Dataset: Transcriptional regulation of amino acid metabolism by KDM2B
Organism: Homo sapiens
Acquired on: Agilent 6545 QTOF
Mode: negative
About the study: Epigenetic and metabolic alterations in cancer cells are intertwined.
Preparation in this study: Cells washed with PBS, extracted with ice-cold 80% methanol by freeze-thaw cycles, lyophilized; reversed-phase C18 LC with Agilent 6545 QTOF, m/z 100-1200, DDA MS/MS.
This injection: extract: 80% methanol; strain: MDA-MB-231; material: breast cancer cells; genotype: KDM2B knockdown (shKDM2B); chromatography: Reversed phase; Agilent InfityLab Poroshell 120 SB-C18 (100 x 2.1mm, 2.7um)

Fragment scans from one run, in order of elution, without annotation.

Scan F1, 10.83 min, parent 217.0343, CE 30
85.013 / 1
86.008 / 7
87.005 / 5
128.078 / 1
130.015 / 1
131.012 / 1
133.861 / 1
144.031 / 1
146.986 / 1
171.030 / 1
172.027 / 4
176.997 / 1
197.003 / 3
199.023 / 3
200.019 / 3
217.033 / 100

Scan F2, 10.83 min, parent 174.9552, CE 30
118.965 / 7
146.961 / 100
154.991 / 8
160.976 / 6
174.955 / 11

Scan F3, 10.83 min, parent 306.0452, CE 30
81.081 / 2
92.995 / 8
104.915 / 3
129.020 / 4
130.015 / 16
131.012 / 25
154.992 / 3
158.987 / 3
173.027 / 14
174.024 / 100
175.019 / 95
178.990 / 4
181.008 / 5
183.004 / 3
192.987 / 3
201.013 / 6
204.991 / 3
216.987 / 4
218.031 / 5
219.027 / 4
220.983 / 9
243.031 / 8
244.026 / 14
244.983 / 7
246.999 / 4
261.044 / 5
262.038 / 27
263.035 / 9
264.988 / 4
266.988 / 9
287.039 / 29
288.034 / 79
289.033 / 28

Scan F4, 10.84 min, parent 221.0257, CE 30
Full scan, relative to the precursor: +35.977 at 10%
72.091 / 7
89.003 / 19
92.995 / 4
113.001 / 5
130.015 / 6
131.012 / 15
137.002 / 8
154.992 / 35
174.025 / 27
175.019 / 100
176.018 / 6
180.990 / 12
185.874 / 9
191.017 / 5
200.997 / 8

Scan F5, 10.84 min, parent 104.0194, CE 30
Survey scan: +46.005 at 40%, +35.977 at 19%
53.851 / 51
60.256 / 52
66.429 / 54
71.972 / 100
72.855 / 57
82.358 / 58
83.349 / 55
89.011 / 52

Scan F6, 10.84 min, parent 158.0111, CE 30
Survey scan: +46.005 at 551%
86.992 / 5
89.022 / 5
92.995 / 4
94.081 / 3
97.064 / 8
102.987 / 7
113.059 / 4
114.987 / 17
129.020 / 9
129.878 / 4
130.016 / 100
131.012 / 89
158.011 / 21

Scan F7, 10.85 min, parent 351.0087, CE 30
106.859 / 13
121.987 / 14
149.970 / 14
187.016 / 22
198.998 / 16
206.987 / 36
218.031 / 38
219.027 / 71
226.992 / 96
240.146 / 14
247.000 / 100
267.009 / 29
314.032 / 15
347.365 / 14

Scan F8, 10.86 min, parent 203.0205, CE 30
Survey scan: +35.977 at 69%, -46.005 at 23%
116.994 / 4
129.020 / 8
130.017 / 18
131.012 / 3
157.015 / 34
158.011 / 100
160.027 / 2
174.024 / 4
182.988 / 5

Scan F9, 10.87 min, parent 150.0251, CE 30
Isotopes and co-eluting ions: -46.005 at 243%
76.894 / 9
102.999 / 10
104.019 / 46
105.016 / 100
130.015 / 22
131.012 / 37

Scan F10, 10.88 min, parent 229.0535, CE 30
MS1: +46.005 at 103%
92.995 / 4
95.951 / 2
97.894 / 1
99.924 / 3
108.990 / 2
130.991 / 2
142.991 / 5
169.008 / 1
180.990 / 3
183.138 / 2
185.925 / 3
188.997 / 5
209.002 / 7
229.053 / 100

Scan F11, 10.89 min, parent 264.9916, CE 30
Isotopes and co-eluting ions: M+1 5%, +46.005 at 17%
68.994 / 52
103.000 / 3
112.985 / 100
130.017 / 3
130.991 / 12
132.021 / 2
133.016 / 7
178.993 / 2
194.989 / 9
204.991 / 4
216.991 / 5
218.031 / 3
219.026 / 5
224.997 / 2
244.983 / 6
246.027 / 3
264.991 / 7

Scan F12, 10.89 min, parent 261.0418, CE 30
129.020 / 25
130.017 / 100
131.012 / 63
216.038 / 2
217.033 / 16
218.031 / 25
219.027 / 3
243.030 / 10
244.029 / 8
261.043 / 9

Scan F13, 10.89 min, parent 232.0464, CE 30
57.044 / 2
68.994 / 5
87.005 / 7
96.968 / 2
99.924 / 2
101.004 / 7
102.004 / 6
103.000 / 4
112.985 / 3
115.919 / 3
116.995 / 2
164.996 / 4
166.992 / 2
172.986 / 3
187.871 / 3
190.992 / 6
192.990 / 5
204.991 / 3
210.999 / 7
212.996 / 5
232.047 / 100

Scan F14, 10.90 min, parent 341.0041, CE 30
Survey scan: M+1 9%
86.024 / 25
99.865 / 3
112.003 / 6
180.113 / 10
202.993 / 3
214.994 / 3
216.988 / 68
229.135 / 5
236.997 / 100
238.000 / 7
248.817 / 3
254.986 / 4
257.003 / 18
260.976 / 5
280.984 / 9
290.916 / 3
300.988 / 4

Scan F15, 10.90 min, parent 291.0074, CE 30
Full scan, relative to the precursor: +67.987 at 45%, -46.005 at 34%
129.020 / 11
130.015 / 45
131.012 / 50
144.031 / 8
145.028 / 28
166.992 / 11
186.999 / 100
202.990 / 6
204.988 / 15
207.004 / 51
210.999 / 9
217.033 / 13
218.031 / 11
227.011 / 9
230.988 / 30
243.031 / 9
244.029 / 13
245.027 / 12
250.994 / 12
261.044 / 13
262.039 / 9
270.980 / 19

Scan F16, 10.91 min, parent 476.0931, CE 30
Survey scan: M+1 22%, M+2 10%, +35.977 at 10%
58.995 / 7
102.001 / 3
102.985 / 5
123.983 / 3
145.991 / 30
167.972 / 100
189.027 / 4
223.016 / 4
229.135 / 17
267.009 / 2
298.155 / 6
324.096 / 4
398.116 / 3
402.078 / 2

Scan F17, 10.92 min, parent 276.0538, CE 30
92.995 / 3
129.020 / 4
130.017 / 68
131.012 / 100
144.031 / 33
145.028 / 45
192.988 / 35
212.996 / 5
216.990 / 5
231.048 / 6
232.047 / 26
233.042 / 13
235.002 / 2
236.997 / 5
244.029 / 4
254.986 / 5
257.046 / 3
258.042 / 5
259.043 / 2
276.055 / 8

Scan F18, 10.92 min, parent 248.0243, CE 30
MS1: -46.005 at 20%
68.994 / 4
78.957 / 7
92.995 / 6
94.993 / 5
102.004 / 4
103.001 / 8
112.984 / 4
115.019 / 7
116.995 / 5
130.017 / 20
130.991 / 68
140.995 / 5
157.008 / 5
168.989 / 20
173.027 / 15
174.024 / 50
175.019 / 33
176.997 / 9
178.993 / 13
180.988 / 16
182.988 / 9
188.997 / 11
198.998 / 6
201.021 / 9
202.020 / 71
203.014 / 41
206.987 / 13
209.002 / 11
217.033 / 30
218.031 / 100
219.026 / 45
220.030 / 8
226.995 / 15
228.990 / 29

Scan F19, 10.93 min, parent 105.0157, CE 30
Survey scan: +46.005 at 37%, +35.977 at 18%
97.724 / 100

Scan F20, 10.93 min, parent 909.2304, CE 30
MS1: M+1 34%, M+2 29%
86.024 / 48
112.003 / 35
120.010 / 13
145.991 / 25
158.060 / 9
172.075 / 5
180.113 / 20
181.099 / 14
214.103 / 9
217.100 / 9
224.103 / 99
229.135 / 100
230.138 / 7
255.114 / 23
258.093 / 20
298.156 / 39
332.139 / 8
342.144 / 51
376.133 / 45
487.312 / 7

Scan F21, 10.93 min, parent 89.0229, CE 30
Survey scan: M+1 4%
59.012 / 6
61.438 / 4
69.759 / 34
73.339 / 5
89.023 / 100

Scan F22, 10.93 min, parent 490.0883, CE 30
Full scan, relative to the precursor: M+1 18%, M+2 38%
57.065 / 33
73.916 / 41
224.104 / 55
229.135 / 100

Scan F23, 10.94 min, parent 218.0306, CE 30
86.008 / 3
87.005 / 7
130.015 / 1
131.012 / 1
144.031 / 1
145.028 / 1
170.988 / 1
172.027 / 2
173.025 / 3
178.993 / 1
197.003 / 1
198.998 / 1
200.019 / 3
201.016 / 1
218.031 / 100

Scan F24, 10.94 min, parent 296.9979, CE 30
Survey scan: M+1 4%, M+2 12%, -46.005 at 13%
68.994 / 56
72.938 / 2
82.016 / 2
83.024 / 3
91.054 / 4
112.984 / 100
117.033 / 3
137.070 / 7
142.991 / 3
144.990 / 5
158.060 / 3
162.998 / 6
180.113 / 8
193.028 / 2
213.014 / 3
216.990 / 2
226.995 / 4
228.990 / 3
229.135 / 27
256.983 / 8
276.988 / 3
296.996 / 2

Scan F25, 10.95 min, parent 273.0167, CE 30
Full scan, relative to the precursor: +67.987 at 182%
61.900 / 9
72.056 / 7
93.931 / 9
128.023 / 9
129.020 / 34
130.017 / 26
143.035 / 19
144.031 / 17
166.992 / 24
169.007 / 59
180.990 / 12
186.999 / 14
188.167 / 9
189.014 / 24
192.992 / 18
204.991 / 22
212.996 / 30
230.052 / 11
232.982 / 100
252.990 / 35

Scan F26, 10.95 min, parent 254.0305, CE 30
66.032 / 2
68.994 / 3
92.995 / 2
133.028 / 3
134.036 / 5
142.993 / 3
149.034 / 4
151.018 / 6
166.028 / 3
166.992 / 6
169.008 / 3
170.986 / 6
175.000 / 4
177.019 / 100
178.022 / 7
190.994 / 3
193.008 / 3
194.986 / 9
204.988 / 4
214.995 / 12
232.986 / 13
235.002 / 6

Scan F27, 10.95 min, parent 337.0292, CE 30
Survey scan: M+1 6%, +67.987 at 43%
57.952 / 11
140.081 / 37
164.131 / 12
166.992 / 14
186.997 / 22
193.008 / 45
194.034 / 11
204.988 / 27
213.013 / 61
223.954 / 10
232.983 / 100
252.990 / 27
256.983 / 14
276.993 / 22
316.982 / 15

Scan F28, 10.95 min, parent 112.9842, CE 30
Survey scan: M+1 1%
68.994 / 100
112.985 / 6

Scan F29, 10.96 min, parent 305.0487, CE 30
129.020 / 4
130.017 / 17
131.012 / 13
152.996 / 2
154.992 / 9
166.920 / 2
172.030 / 3
173.027 / 38
174.024 / 100
175.019 / 48
181.008 / 12
192.990 / 3
201.015 / 11
204.991 / 3
216.138 / 2
216.990 / 7
218.031 / 4
220.983 / 17
223.127 / 3
224.997 / 7
242.035 / 3
243.031 / 9
244.029 / 9
244.982 / 17
261.043 / 11
262.039 / 19
264.991 / 13
284.998 / 3
286.041 / 9
287.039 / 53
288.034 / 50

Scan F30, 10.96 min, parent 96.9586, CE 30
69.934 / 5
78.957 / 68
79.956 / 5
96.958 / 100

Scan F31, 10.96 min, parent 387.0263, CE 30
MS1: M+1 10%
93.980 / 9
203.092 / 8
216.990 / 24
222.997 / 59
240.992 / 10
243.005 / 100
263.011 / 55
282.982 / 30
350.430 / 11

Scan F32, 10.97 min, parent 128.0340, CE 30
57.082 / 36
66.952 / 37
68.634 / 39
92.155 / 43
94.553 / 36
128.034 / 100

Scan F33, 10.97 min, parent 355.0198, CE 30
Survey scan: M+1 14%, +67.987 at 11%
77.995 / 4
140.949 / 5
175.191 / 4
190.992 / 6
204.989 / 28
210.999 / 55
226.992 / 7
229.933 / 5
231.005 / 100
242.988 / 4
246.999 / 6
251.010 / 29
254.986 / 9
270.980 / 10
274.997 / 9

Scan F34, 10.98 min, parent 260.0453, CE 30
128.023 / 4
129.020 / 54
130.017 / 100
131.012 / 28
154.992 / 4
192.989 / 3
216.038 / 8
217.033 / 29
218.031 / 10
220.983 / 3
240.988 / 3
242.035 / 6
243.031 / 12
260.046 / 7

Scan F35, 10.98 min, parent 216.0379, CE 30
71.954 / 4
72.087 / 2
86.008 / 12
87.004 / 4
128.995 / 2
130.015 / 2
143.035 / 3
146.986 / 3
166.992 / 4
171.102 / 4
176.997 / 3
188.982 / 2
194.986 / 5
197.003 / 7
199.022 / 6
216.039 / 100

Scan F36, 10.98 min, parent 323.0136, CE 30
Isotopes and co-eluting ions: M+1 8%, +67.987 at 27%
63.084 / 7
78.957 / 6
92.994 / 8
178.993 / 11
192.987 / 19
198.998 / 66
214.991 / 10
216.990 / 19
219.006 / 100
222.981 / 8
239.011 / 32
242.988 / 23
260.257 / 7
262.995 / 24
282.979 / 39
302.989 / 11
305.273 / 6

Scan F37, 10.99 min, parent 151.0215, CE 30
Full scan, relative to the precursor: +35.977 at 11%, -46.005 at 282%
72.940 / 7
104.020 / 11
105.016 / 100
107.049 / 7
122.951 / 9
130.017 / 8
131.012 / 27

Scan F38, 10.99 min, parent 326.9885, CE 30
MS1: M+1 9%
74.934 / 3
92.995 / 6
96.088 / 3
139.927 / 3
203.012 / 4
223.019 / 3
242.988 / 100
262.991 / 4
266.987 / 14
286.993 / 7

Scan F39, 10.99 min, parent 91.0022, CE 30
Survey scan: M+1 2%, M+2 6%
51.678 / 47
55.206 / 47
70.884 / 100
71.606 / 40

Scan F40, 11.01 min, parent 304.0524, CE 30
57.947 / 5
98.116 / 6
129.020 / 11
130.015 / 13
131.012 / 7
154.992 / 10
172.030 / 12
173.027 / 75
174.024 / 100
175.019 / 14
178.990 / 7
181.008 / 10
197.003 / 6
198.998 / 10
201.013 / 15
204.994 / 6
214.991 / 9
216.990 / 11
219.005 / 7
220.983 / 20
222.981 / 8
224.997 / 9
243.031 / 12
244.982 / 23
260.046 / 6
261.040 / 21
264.988 / 17
285.044 / 6
286.041 / 43
287.039 / 67
